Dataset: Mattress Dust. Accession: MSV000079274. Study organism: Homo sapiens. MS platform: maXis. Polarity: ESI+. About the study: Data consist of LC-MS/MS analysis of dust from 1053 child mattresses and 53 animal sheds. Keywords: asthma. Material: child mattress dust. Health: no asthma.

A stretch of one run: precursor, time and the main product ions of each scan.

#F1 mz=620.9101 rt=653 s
133.0833[69], 144.0747[106], 166.0866[53], 177.1098[45]
188.1002[44], 210.1146[23], 333.1839[34], 377.2076[48]
421.2358[43], 457.3117[39], 613.3364[47], 617.4509[29]
618.4526[23], 620.9100[999]

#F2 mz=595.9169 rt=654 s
102.0705[157], 133.0844[999], 144.0742[373], 155.0999[255]
166.0856[406], 177.1091[832], 178.1135[406], 188.0996[341]
221.1317[422], 232.1238[176], 289.1541[194], 333.1844[219]
377.2116[417], 421.2376[335], 463.2508[225], 485.3468[206]
569.3124[191]

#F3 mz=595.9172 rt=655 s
117.0929[327], 133.0843[684], 144.0746[504], 166.0879[596]
177.1100[999], 188.1001[390], 210.1107[285], 331.1671[258]
333.1857[294], 377.2107[252], 419.2257[246]

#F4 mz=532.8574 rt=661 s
133.0859[164], 144.0724[140], 177.1112[151], 221.1326[79]
525.2925[126], 532.8566[999]

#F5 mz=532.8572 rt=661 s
133.0842[186], 166.0885[128], 532.8590[999]

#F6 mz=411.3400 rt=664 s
396.4102[81], 411.3398[999]

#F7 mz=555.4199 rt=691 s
171.1366[19], 411.3137[21], 553.4073[16], 555.4193[999]

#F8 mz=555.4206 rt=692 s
171.1354[13], 411.3073[13], 553.4437[21], 555.4218[999]

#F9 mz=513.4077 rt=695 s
511.3938[999], 513.4072[296]

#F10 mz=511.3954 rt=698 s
511.3946[999]

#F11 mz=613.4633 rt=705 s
171.1343[48], 613.4632[999]

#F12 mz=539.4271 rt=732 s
539.4259[999]

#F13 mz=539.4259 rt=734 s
539.3523[11], 539.4258[999]

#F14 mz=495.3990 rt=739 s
495.3989[999]

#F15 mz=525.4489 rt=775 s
523.4319[266], 525.4482[999]

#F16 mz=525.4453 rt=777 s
523.4291[411], 525.4474[999]

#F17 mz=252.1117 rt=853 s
91.0542[40], 117.0705[52], 118.0646[50], 119.0726[54]
131.0698[92], 132.0788[85], 133.0871[139], 134.0947[306]
143.0702[59], 144.0799[48], 145.0861[94], 146.0952[122]
147.0995[47], 148.1101[44], 158.0950[105], 159.1000[110]
160.1096[197], 162.0876[40], 176.1405[999], 177.1429[207]
184.0492[126], 186.0448[47], 194.0689[68], 252.1115[717]
